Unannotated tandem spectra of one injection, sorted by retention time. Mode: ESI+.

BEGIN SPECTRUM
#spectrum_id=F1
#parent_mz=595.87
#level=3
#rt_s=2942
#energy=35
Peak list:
(245.0352 51);
(295.0171 58);
(316.3195 45);
(320.4932 23);
(436.9048 117);
(465.1374 152);
(473.0722 58);
(474.3061 78);
(497.0585 55);
(510.8409 112);
(522.4738 216);
(531.5783 104);
(537.3045 31);
(542.4106 54);
(546.3779 203);
(550.7927 30);
(559.3867 37);
(560.5327 273);
(582.0264 1000);
(583.4128 51)
END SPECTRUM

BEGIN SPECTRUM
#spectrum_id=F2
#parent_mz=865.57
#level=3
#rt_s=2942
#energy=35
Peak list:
(593.6279 51);
(621.5667 42);
(718.6433 39);
(804.7668 23);
(820.1859 23);
(821.6586 24);
(837.5248 1000);
(848.5301 46)
END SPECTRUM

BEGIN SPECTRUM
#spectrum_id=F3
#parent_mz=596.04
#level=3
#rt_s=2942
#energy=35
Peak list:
(217.1113 107);
(228.1772 23);
(294.9178 44);
(316.3082 58);
(318.0581 22);
(326.2574 71);
(363.5533 41);
(394.2848 76);
(415.3844 22);
(437.3119 81);
(446.3001 35);
(449.0158 27);
(460.3019 22);
(465.2016 61);
(471.3596 49);
(472.3768 24);
(473.9835 120);
(482.3896 57);
(498.0513 39);
(510.9532 68);
(511.8801 80);
(522.5219 551);
(532.8255 70);
(546.4518 512);
(547.4327 39);
(550.5534 40);
(560.3705 154);
(561.0485 112);
(562.3214 31);
(570.2318 21);
(574.2946 33);
(582.0974 1000);
(583.4447 23);
(584.4486 21);
(586.9642 89);
(587.6567 20)
END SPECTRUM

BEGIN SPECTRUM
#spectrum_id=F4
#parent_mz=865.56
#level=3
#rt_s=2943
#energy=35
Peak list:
(621.4930 37);
(697.7160 21);
(702.6575 44);
(820.8051 35);
(837.6382 1000);
(848.5936 54)
END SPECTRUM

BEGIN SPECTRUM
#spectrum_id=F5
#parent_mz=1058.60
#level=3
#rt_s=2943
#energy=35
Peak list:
(342.2354 46);
(358.2352 23);
(409.1780 27);
(425.0215 35);
(425.9673 25);
(428.3089 25);
(453.1722 123);
(454.1550 37);
(455.3705 92);
(456.3378 64);
(472.3841 38);
(473.4055 67);
(475.3820 47);
(476.2969 71);
(486.3935 28);
(555.3265 50);
(566.3455 93);
(567.3882 75);
(583.4471 638);
(584.3810 659);
(585.2472 29);
(681.4353 37);
(714.7674 31);
(764.7549 23);
(781.7501 50);
(792.6497 77);
(793.5519 49);
(809.6124 52);
(810.5670 238);
(880.3818 40);
(881.5503 150);
(891.1053 65);
(908.5945 153);
(909.5891 1000);
(1040.5195 80);
(1041.6031 116)
END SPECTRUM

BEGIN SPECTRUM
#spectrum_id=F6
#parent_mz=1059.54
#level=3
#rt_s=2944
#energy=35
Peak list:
(342.3427 64);
(427.5530 79);
(453.1967 139);
(454.2673 116);
(455.4413 183);
(457.3284 84);
(472.3202 69);
(473.4458 130);
(486.1414 73);
(487.2712 72);
(538.3612 67);
(539.9988 62);
(550.2870 70);
(566.3423 138);
(567.3271 158);
(568.4852 112);
(583.4944 841);
(584.3756 1000);
(585.3667 485);
(606.0315 72);
(668.5641 69);
(774.4298 64);
(783.4249 62);
(809.5083 142);
(810.4420 359);
(811.4775 247);
(880.5956 76);
(881.7292 193);
(882.4364 112);
(892.6295 75);
(908.5739 472);
(909.6046 864);
(910.6495 808);
(963.3491 67);
(1041.5762 80);
(1042.7101 63)
END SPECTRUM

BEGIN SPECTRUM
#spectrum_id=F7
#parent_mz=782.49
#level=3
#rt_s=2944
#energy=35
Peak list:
(314.4886 33);
(342.2472 93);
(359.2715 46);
(360.2288 38);
(409.4612 28);
(428.3563 32);
(454.1748 26);
(455.4235 48);
(456.4821 200);
(473.8016 32);
(554.4989 33);
(566.2880 29);
(567.3655 63);
(583.4682 146);
(584.3835 212);
(624.7484 31);
(637.1632 32);
(651.2519 30);
(652.4016 62);
(654.9421 77);
(664.4750 35);
(665.7959 70);
(666.4891 59);
(671.7473 32);
(682.4538 227);
(683.4025 1000);
(684.3565 30);
(685.6484 55);
(736.6293 31);
(737.5386 147);
(738.8812 26);
(747.3594 55);
(754.0008 124);
(754.6629 686);
(764.3842 230);
(765.4987 888)
END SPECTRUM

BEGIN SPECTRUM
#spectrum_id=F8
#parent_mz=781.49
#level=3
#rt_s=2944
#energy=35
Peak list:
(327.3281 42);
(342.3486 153);
(386.5712 23);
(405.3401 33);
(407.1663 123);
(423.2330 24);
(427.4482 80);
(455.1951 188);
(455.8630 21);
(472.6357 47);
(473.6513 40);
(503.9252 76);
(555.5847 25);
(565.4869 22);
(566.3340 74);
(582.8438 34);
(583.5738 441);
(596.9418 77);
(609.0120 27);
(623.4987 28);
(636.4807 43);
(650.8910 60);
(651.5359 165);
(654.6010 70);
(665.0114 164);
(666.8208 81);
(668.4968 131);
(682.5728 762);
(736.6379 141);
(737.8360 57);
(753.5709 1000);
(763.4524 136);
(764.3987 906)
END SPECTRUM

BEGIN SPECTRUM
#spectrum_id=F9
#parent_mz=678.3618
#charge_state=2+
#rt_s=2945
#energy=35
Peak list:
(491.3464 142);
(546.2990 65);
(550.4941 96);
(581.8333 58);
(595.9278 1000);
(621.4165 243);
(735.3189 181);
(806.4096 87);
(865.5173 407);
(1091.6813 116);
(1190.7761 43)
END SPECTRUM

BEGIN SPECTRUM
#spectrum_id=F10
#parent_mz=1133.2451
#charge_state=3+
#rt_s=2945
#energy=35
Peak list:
(962.3075 53);
(967.5148 55);
(1252.4601 37);
(1863.4167 107);
(1869.7794 44);
(1901.8132 33);
(1906.9752 57);
(1907.7032 43);
(1913.8225 78);
(1914.9338 37);
(1926.5721 32);
(1931.5011 118);
(1934.4071 38);
(1936.7064 52);
(1940.0323 1000);
(1941.8395 171);
(1943.6671 59);
(1944.6267 80);
(1949.0594 63);
(1952.0988 33);
(1955.8993 46);
(1956.8458 36);
(1957.6350 88);
(1961.4836 54);
(1966.0623 126);
(1967.0851 47);
(1969.1141 65);
(1974.5753 67);
(1975.2435 34);
(1982.4430 29);
(1988.0948 42);
(1990.8429 95);
(1992.1204 126);
(1994.8751 448);
(1996.1544 152);
(1997.3763 252)
END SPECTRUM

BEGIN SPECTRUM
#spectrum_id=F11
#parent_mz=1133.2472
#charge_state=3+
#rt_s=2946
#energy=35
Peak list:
(1088.1183 108);
(1112.0483 152);
(1112.9235 76);
(1838.4666 84);
(1863.0876 120);
(1872.1078 85);
(1899.1554 80);
(1907.4114 82);
(1916.0121 89);
(1918.2987 82);
(1919.1534 92);
(1926.2897 79);
(1932.5632 77);
(1937.9569 168);
(1949.9231 146);
(1953.2957 122);
(1955.3757 93);
(1957.5232 140);
(1960.0876 264);
(1960.8425 183);
(1967.6927 941);
(1969.3536 78);
(1971.7864 80);
(1972.5153 410);
(1975.1575 187);
(1977.0226 75);
(1979.8375 497);
(1983.5048 107);
(1986.4047 102);
(1987.9812 133);
(1989.5505 174);
(1991.7606 360);
(1994.3131 387);
(1996.5809 159);
(1997.5184 1000);
(1999.3568 230)
END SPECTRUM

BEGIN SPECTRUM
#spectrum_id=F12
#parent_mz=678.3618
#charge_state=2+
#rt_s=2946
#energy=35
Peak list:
(326.1223 25);
(491.3217 203);
(492.4684 26);
(546.5616 68);
(550.4092 94);
(581.9373 39);
(596.0797 1000);
(596.8912 31);
(621.3718 233);
(622.6035 79);
(669.4850 29);
(735.4313 202);
(736.5075 76);
(806.4689 62);
(807.5909 30);
(865.5350 335);
(866.5075 170);
(1091.6464 77);
(1092.6517 51);
(1190.7781 37)
END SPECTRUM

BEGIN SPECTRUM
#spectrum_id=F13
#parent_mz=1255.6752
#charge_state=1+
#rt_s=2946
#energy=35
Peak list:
(583.4362 27);
(584.4471 28);
(683.5483 26);
(754.5825 23);
(781.5298 176);
(782.5796 205);
(783.6284 41);
(908.4849 21);
(909.5538 27);
(1008.5697 21);
(1057.7251 221);
(1058.6104 1000);
(1059.6592 408);
(1106.7733 86);
(1107.6614 269);
(1108.7874 63);
(1238.6064 31)
END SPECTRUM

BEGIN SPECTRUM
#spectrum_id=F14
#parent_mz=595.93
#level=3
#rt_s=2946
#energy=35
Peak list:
(217.1615 43);
(226.7540 50);
(227.3773 54);
(245.2454 85);
(280.2471 89);
(295.1357 29);
(315.7903 35);
(318.3878 57);
(382.4086 90);
(394.3306 75);
(434.8818 167);
(437.4614 31);
(438.3640 137);
(443.4111 21);
(465.2275 134);
(473.8702 156);
(482.4102 32);
(497.0312 28);
(511.7045 350);
(512.4168 45);
(522.3266 193);
(523.0939 111);
(531.9455 69);
(542.2311 85);
(546.3593 224);
(547.6873 79);
(551.7482 88);
(560.4064 122);
(570.3674 59);
(581.9775 1000);
(582.5776 198);
(586.9067 203)
END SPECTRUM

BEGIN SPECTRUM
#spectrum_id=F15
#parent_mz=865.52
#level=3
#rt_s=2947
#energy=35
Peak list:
(593.5513 51);
(621.5261 52);
(702.7231 23);
(820.7562 52);
(837.5517 1000)
END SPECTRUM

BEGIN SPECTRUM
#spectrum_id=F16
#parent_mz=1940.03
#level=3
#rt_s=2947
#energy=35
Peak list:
(1750.8462 44);
(1760.9287 170);
(1770.7927 67);
(1777.3694 61);
(1786.5508 81);
(1814.6697 88);
(1830.5046 516);
(1844.9221 40);
(1851.5327 120);
(1855.2959 288);
(1863.5000 1000);
(1865.8525 47);
(1867.1702 274);
(1869.0203 49);
(1874.4333 214);
(1877.0378 43);
(1883.1943 52);
(1895.1536 36);
(1899.8750 111);
(1902.1787 137);
(1907.2627 82);
(1909.0186 121);
(1912.5835 186);
(1914.9585 384);
(1916.5420 48);
(1917.9180 938);
(1921.7244 140);
(1922.7893 130);
(1923.8594 102);
(1925.3533 78);
(1929.1147 89);
(1931.1016 43);
(1933.3987 149);
(1934.2161 69);
(1935.2356 345);
(1937.3518 102)
END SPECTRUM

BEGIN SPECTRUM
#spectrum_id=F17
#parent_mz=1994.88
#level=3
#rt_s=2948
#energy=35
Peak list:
(1888.1780 150);
(1890.1267 102);
(1892.5059 102);
(1895.6025 178);
(1912.0112 111);
(1916.0510 721);
(1916.8784 289);
(1918.7058 154);
(1919.9797 209);
(1921.7427 399);
(1926.0762 120);
(1933.6704 231);
(1936.2229 163);
(1937.0046 121);
(1938.3157 107);
(1940.4944 122);
(1942.0769 126);
(1952.0056 545);
(1956.0369 1000);
(1957.0066 99);
(1957.7842 541);
(1964.8533 422);
(1969.5583 270);
(1970.8145 111);
(1971.6252 136);
(1974.6389 141);
(1975.6160 204);
(1977.9565 507);
(1978.7463 106);
(1979.9890 269);
(1981.3767 207);
(1982.3599 487);
(1985.9968 459);
(1986.8223 97);
(1989.6194 96);
(1990.8806 930)
END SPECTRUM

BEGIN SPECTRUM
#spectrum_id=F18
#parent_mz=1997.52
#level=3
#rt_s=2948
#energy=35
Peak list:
(1822.2454 33);
(1874.5127 179);
(1882.9111 44);
(1896.0979 91);
(1905.8933 172);
(1916.5696 222);
(1922.0090 105);
(1923.7351 38);
(1928.2087 332);
(1935.5881 31);
(1938.8289 123);
(1939.9387 41);
(1945.8450 31);
(1947.6960 81);
(1950.2588 415);
(1951.6807 269);
(1952.7239 774);
(1958.5369 46);
(1961.8757 764);
(1966.1584 53);
(1968.1719 138);
(1968.8855 80);
(1971.9155 110);
(1972.9905 32);
(1974.3796 104);
(1979.0188 242);
(1980.0286 36);
(1981.0566 1000);
(1982.5256 113);
(1983.3098 629);
(1986.4592 89);
(1987.7039 850);
(1989.5808 443);
(1990.6843 78);
(1994.4617 475);
(1995.3918 550)
END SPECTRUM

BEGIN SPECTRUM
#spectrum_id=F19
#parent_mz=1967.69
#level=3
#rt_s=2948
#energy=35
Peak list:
(1801.7439 60);
(1869.7319 161);
(1872.9827 390);
(1882.6619 43);
(1884.6536 45);
(1888.6431 94);
(1889.6934 213);
(1892.1802 351);
(1896.4297 123);
(1898.5808 180);
(1901.0605 50);
(1909.8220 49);
(1910.5828 122);
(1913.5198 73);
(1915.1548 66);
(1918.4126 60);
(1924.7424 133);
(1932.2930 80);
(1933.7153 80);
(1934.8936 58);
(1936.4863 125);
(1938.3210 125);
(1941.2092 162);
(1943.4343 74);
(1946.1016 55);
(1947.4080 198);
(1948.7456 49);
(1952.0010 62);
(1954.4202 41);
(1956.2747 345);
(1958.4060 70);
(1959.8560 1000);
(1960.9458 116);
(1962.6260 49);
(1963.2322 406);
(1964.5474 420)
END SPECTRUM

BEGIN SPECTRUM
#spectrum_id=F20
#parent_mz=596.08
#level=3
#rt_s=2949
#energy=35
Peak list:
(217.3100 43);
(245.2220 68);
(267.1370 58);
(295.1019 112);
(315.9466 84);
(318.2596 60);
(326.2798 57);
(327.3335 41);
(343.1290 40);
(394.4371 108);
(437.0960 56);
(448.3710 141);
(464.1741 79);
(465.1979 128);
(466.1227 57);
(471.2939 45);
(473.7780 300);
(482.2361 55);
(498.0348 171);
(502.2210 108);
(510.8754 66);
(511.8762 168);
(522.6942 617);
(523.4047 69);
(524.6660 60);
(535.5145 56);
(537.9019 91);
(546.4020 502);
(547.1771 59);
(550.4937 72);
(560.4225 449);
(572.9285 143);
(578.3443 59);
(582.2205 1000);
(583.1860 62);
(586.9236 261)
END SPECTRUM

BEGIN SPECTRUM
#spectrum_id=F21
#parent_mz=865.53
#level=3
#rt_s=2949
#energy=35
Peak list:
(287.3042 21);
(533.4069 42);
(550.5590 26);
(621.5429 45);
(820.4872 25);
(821.4330 37);
(837.5983 1000);
(838.6699 22);
(848.6027 122)
END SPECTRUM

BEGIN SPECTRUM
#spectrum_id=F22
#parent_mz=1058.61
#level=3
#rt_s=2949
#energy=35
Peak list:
(337.1634 51);
(342.0635 50);
(425.0361 46);
(426.1816 77);
(427.3915 53);
(453.0239 86);
(455.4298 90);
(456.4397 42);
(472.3432 60);
(473.3126 98);
(476.4493 59);
(487.2736 76);
(493.2430 124);
(566.3975 104);
(583.3878 359);
(584.4369 997);
(585.4186 62);
(586.6345 72);
(668.9537 133);
(680.2892 53);
(681.2002 45);
(682.7903 66);
(683.7751 68);
(715.5530 54);
(746.7689 45);
(809.2317 130);
(810.7540 490);
(864.8993 81);
(881.4277 307);
(882.0630 63);
(892.1211 44);
(908.6525 110);
(909.6792 1000);
(961.7611 107);
(1040.3992 54);
(1041.6462 206)
END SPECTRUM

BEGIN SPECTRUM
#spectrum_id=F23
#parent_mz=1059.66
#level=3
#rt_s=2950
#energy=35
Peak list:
(330.3096 242);
(360.2805 106);
(389.2638 110);
(420.3123 142);
(428.2745 94);
(452.7623 74);
(454.1712 341);
(455.0392 361);
(457.3429 303);
(486.6277 190);
(567.4272 363);
(568.5266 98);
(583.3799 1000);
(584.3450 534);
(585.4135 152);
(587.2604 183);
(637.3640 62);
(679.0327 134);
(682.6157 59);
(684.3739 134);
(698.6588 46);
(746.5764 129);
(765.5216 58);
(792.5308 46);
(809.5259 130);
(810.4818 54);
(811.6162 542);
(813.7242 149);
(814.6439 81);
(864.3085 73);
(882.6748 341);
(891.6208 74);
(909.2159 870);
(910.5527 400);
(962.3556 75);
(1042.8813 94)
END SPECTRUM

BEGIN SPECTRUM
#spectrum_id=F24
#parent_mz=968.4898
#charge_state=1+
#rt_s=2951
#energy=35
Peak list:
(641.3849 21);
(695.2756 24);
(712.4053 65);
(722.3350 28);
(740.4018 1000)
END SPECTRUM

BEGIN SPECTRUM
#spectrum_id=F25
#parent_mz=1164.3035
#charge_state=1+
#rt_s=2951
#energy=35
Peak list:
(600.1132 159);
(744.6669 77);
(879.3344 227);
(896.2579 304);
(1005.6978 251);
(1013.0784 904);
(1044.4705 570);
(1111.2886 224);
(1116.8352 1000);
(1128.8036 185)
END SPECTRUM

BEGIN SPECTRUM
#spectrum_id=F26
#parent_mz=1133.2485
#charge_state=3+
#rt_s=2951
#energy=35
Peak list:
(962.4102 82);
(1084.6906 59);
(1152.9904 55);
(1529.5745 46);
(1778.5343 70);
(1899.2032 309);
(1907.2118 54);
(1910.4998 61);
(1919.0808 233);
(1919.8060 59);
(1927.7819 224);
(1929.6595 64);
(1936.1727 85);
(1941.0116 56);
(1944.1887 428);
(1951.4674 159);
(1952.2281 285);
(1956.6337 422);
(1966.6956 97);
(1968.3307 319);
(1970.0320 593);
(1971.0219 86);
(1971.7106 96);
(1972.8280 102);
(1975.8859 105);
(1977.8849 1000);
(1980.7169 60);
(1981.6531 86);
(1987.1849 60);
(1989.7037 96);
(1990.6058 104);
(1993.6023 56);
(1995.5145 118);
(1996.4176 89);
(1997.8038 149);
(1999.0590 54)
END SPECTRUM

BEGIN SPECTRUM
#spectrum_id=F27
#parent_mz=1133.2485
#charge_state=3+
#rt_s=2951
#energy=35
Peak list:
(1093.1577 173);
(1104.0209 208);
(1114.7101 158);
(1232.1362 375);
(1788.9568 297);
(1861.7477 180);
(1877.9454 450);
(1885.7882 191);
(1892.9240 249);
(1898.2712 302);
(1908.3231 437);
(1915.1578 352);
(1942.8707 629);
(1947.3969 193);
(1948.4080 609);
(1953.0868 177);
(1957.3234 926);
(1961.0048 336);
(1967.6517 830);
(1968.6078 704);
(1969.9576 358);
(1973.2689 160);
(1974.6613 505);
(1977.4364 412);
(1979.5443 431);
(1981.4481 369);
(1983.3031 741);
(1985.0948 309);
(1985.8250 181);
(1988.3958 161);
(1989.8544 851);
(1993.1796 799);
(1993.8782 602);
(1995.4626 714);
(1996.9374 1000);
(1998.5604 165)
END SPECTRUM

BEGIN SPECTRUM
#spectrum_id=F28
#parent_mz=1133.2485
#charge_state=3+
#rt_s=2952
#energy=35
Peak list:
(1106.7225 90);
(1120.5667 94);
(1170.9396 92);
(1182.6016 148);
(1756.1185 197);
(1871.5448 291);
(1887.0492 162);
(1892.0144 232);
(1902.0826 189);
(1907.7538 220);
(1916.6560 119);
(1924.4763 131);
(1931.9236 96);
(1933.8835 231);
(1934.6135 287);
(1935.7770 393);
(1944.5294 272);
(1948.7468 109);
(1953.4691 1000);
(1955.1946 575);
(1957.7589 93);
(1960.5841 417);
(1962.5989 192);
(1966.1793 191);
(1971.2565 198);
(1972.9366 101);
(1973.9086 321);
(1975.7415 118);
(1977.9264 88);
(1979.6207 107);
(1980.6506 630);
(1985.3718 327);
(1986.6189 180);
(1988.4094 979);
(1990.3187 283);
(1999.5846 304)
END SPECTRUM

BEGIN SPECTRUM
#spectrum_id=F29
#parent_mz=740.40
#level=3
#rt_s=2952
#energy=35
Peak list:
(391.4269 22);
(478.2892 72);
(531.7098 24);
(532.4328 83);
(552.2480 21);
(554.4039 108);
(559.3664 29);
(567.2178 34);
(577.4329 109);
(596.6069 20);
(613.4578 43);
(641.2309 364);
(667.2570 22);
(669.2784 27);
(695.2238 524);
(696.5256 90);
(712.3002 1000);
(722.4278 387)
END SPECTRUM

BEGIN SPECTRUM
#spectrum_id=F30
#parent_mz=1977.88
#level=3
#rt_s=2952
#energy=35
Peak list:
(1793.1829 76);
(1820.3943 85);
(1843.9556 62);
(1854.2485 85);
(1888.8777 78);
(1895.8750 74);
(1904.4954 90);
(1905.3081 347);
(1910.4661 92);
(1913.1614 223);
(1915.8606 641);
(1918.9951 113);
(1921.1667 78);
(1926.6262 124);
(1928.7427 87);
(1930.5764 76);
(1931.2634 127);
(1932.3318 63);
(1934.9951 1000);
(1940.4541 188);
(1941.6260 116);
(1944.7778 85);
(1946.3599 172);
(1950.0852 130);
(1953.8752 64);
(1955.4854 264);
(1958.5029 88);
(1959.2292 61);
(1961.8989 83);
(1963.5715 150);
(1966.5183 288);
(1967.4189 236);
(1968.3188 74);
(1969.7546 305);
(1973.3328 71);
(1975.7021 411)
END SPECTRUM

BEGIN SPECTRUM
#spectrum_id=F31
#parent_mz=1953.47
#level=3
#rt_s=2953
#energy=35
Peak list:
(1780.1023 156);
(1825.4104 209);
(1830.5945 135);
(1832.6050 134);
(1834.4802 99);
(1838.2261 300);
(1849.4805 153);
(1853.3521 97);
(1862.4451 501);
(1866.4714 272);
(1868.2659 109);
(1880.5330 157);
(1888.3374 124);
(1893.2747 114);
(1897.6760 775);
(1898.8826 111);
(1900.8005 244);
(1901.4397 354);
(1902.6912 171);
(1903.2986 554);
(1912.4712 485);
(1913.6321 109);
(1918.0015 155);
(1920.0784 578);
(1921.9905 388);
(1932.0776 301);
(1933.6008 471);
(1935.6716 105);
(1939.0193 116);
(1940.9968 494);
(1943.7512 119);
(1945.3994 221);
(1946.1824 1000);
(1947.9446 156);
(1950.1418 452);
(1951.9341 148)
END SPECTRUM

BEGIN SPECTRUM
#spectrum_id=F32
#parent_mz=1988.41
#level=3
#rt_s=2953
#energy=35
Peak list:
(1784.8491 33);
(1864.8347 61);
(1891.9487 63);
(1897.7991 93);
(1901.6628 196);
(1914.4746 46);
(1922.0596 238);
(1927.5168 38);
(1929.6348 65);
(1930.5247 69);
(1932.0642 101);
(1939.4058 94);
(1940.4150 37);
(1941.6296 46);
(1943.4062 386);
(1951.0320 31);
(1952.1296 49);
(1952.8767 414);
(1955.8125 37);
(1958.9651 145);
(1960.7419 1000);
(1963.3096 41);
(1964.5896 42);
(1965.2202 31);
(1966.3601 139);
(1968.2539 256);
(1970.8040 527);
(1973.2422 30);
(1974.5557 48);
(1976.0452 95);
(1977.4451 147);
(1979.2188 189);
(1981.7063 362);
(1983.9275 232);
(1984.9460 86);
(1985.8303 335)
END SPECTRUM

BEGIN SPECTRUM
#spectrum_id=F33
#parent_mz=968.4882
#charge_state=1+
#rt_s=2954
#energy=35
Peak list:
(641.2853 28);
(712.4199 52);
(722.4371 23);
(740.2918 1000)
END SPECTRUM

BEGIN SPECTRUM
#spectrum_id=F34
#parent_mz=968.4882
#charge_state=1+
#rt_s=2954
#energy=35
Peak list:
(641.4068 25);
(712.3425 48);
(740.3082 1000);
(741.3127 48)
END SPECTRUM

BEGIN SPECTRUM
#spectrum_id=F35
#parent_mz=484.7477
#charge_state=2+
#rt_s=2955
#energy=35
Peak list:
(229.1769 224);
(315.0831 29);
(328.2997 247);
(419.2319 36);
(420.7141 60);
(450.0906 72);
(461.7613 21);
(641.2728 530);
(654.3635 55);
(712.3130 24);
(740.3131 1000);
(837.4221 26);
(840.3928 38)
END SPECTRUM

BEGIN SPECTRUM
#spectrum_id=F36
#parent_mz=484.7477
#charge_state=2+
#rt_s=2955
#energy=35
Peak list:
(229.1499 293);
(230.2094 27);
(315.0690 30);
(328.1851 261);
(329.2924 23);
(420.8873 85);
(450.1065 99);
(461.7371 22);
(475.8002 45);
(491.2156 21);
(613.4036 20);
(641.2687 597);
(642.2542 141);
(654.2643 55);
(712.3896 29);
(740.3440 1000);
(741.3445 305);
(837.3752 34);
(840.2532 53)
END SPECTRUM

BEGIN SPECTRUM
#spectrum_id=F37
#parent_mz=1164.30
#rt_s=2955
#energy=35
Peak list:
(566.5481 124);
(754.7879 41);
(831.1035 142);
(881.1189 232);
(901.8708 256);
(910.6018 428);
(952.8351 504);
(1055.8483 294);
(1093.5037 107);
(1132.0149 525);
(1134.8096 1000);
(1137.8467 699);
(1140.1294 54)
END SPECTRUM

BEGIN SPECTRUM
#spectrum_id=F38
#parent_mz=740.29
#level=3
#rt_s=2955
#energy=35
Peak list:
(478.2814 47);
(531.4969 20);
(532.2952 115);
(552.4214 24);
(554.3500 108);
(559.4849 28);
(567.3630 38);
(577.2907 154);
(611.2907 32);
(612.2589 53);
(613.3399 47);
(641.4059 336);
(667.3158 25);
(669.4188 57);
(695.2091 500);
(696.4611 144);
(712.4426 1000);
(722.3679 507)
END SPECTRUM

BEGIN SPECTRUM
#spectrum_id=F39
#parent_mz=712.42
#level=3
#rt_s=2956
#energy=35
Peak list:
(415.1420 52);
(454.8253 21);
(468.1249 57);
(478.1373 21);
(481.6043 23);
(509.2313 70);
(526.4439 53);
(532.1528 141);
(539.1717 30);
(549.2437 22);
(554.0872 58);
(567.5554 161);
(577.2171 85);
(641.1810 22);
(667.4583 39);
(677.7757 59);
(695.2440 1000);
(695.9322 21)
END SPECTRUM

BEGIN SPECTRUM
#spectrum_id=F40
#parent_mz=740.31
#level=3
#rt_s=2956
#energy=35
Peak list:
(478.2686 58);
(509.3720 22);
(526.4462 29);
(531.5889 42);
(532.2739 105);
(554.2953 102);
(559.2165 23);
(567.3243 23);
(577.3330 137);
(611.1523 22);
(612.3743 33);
(623.2918 25);
(638.3363 21);
(641.2872 431);
(667.3098 26);
(669.3668 36);
(695.2603 514);
(696.4744 124);
(712.3726 1000);
(722.3791 484)
END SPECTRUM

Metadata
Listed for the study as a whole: food metagenome, blank sample
Acquired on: LTQ-FT (Thermo Fisher Scientific)
Run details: organism: food metagenome; food: Lactic acid bacteria beverages
Study: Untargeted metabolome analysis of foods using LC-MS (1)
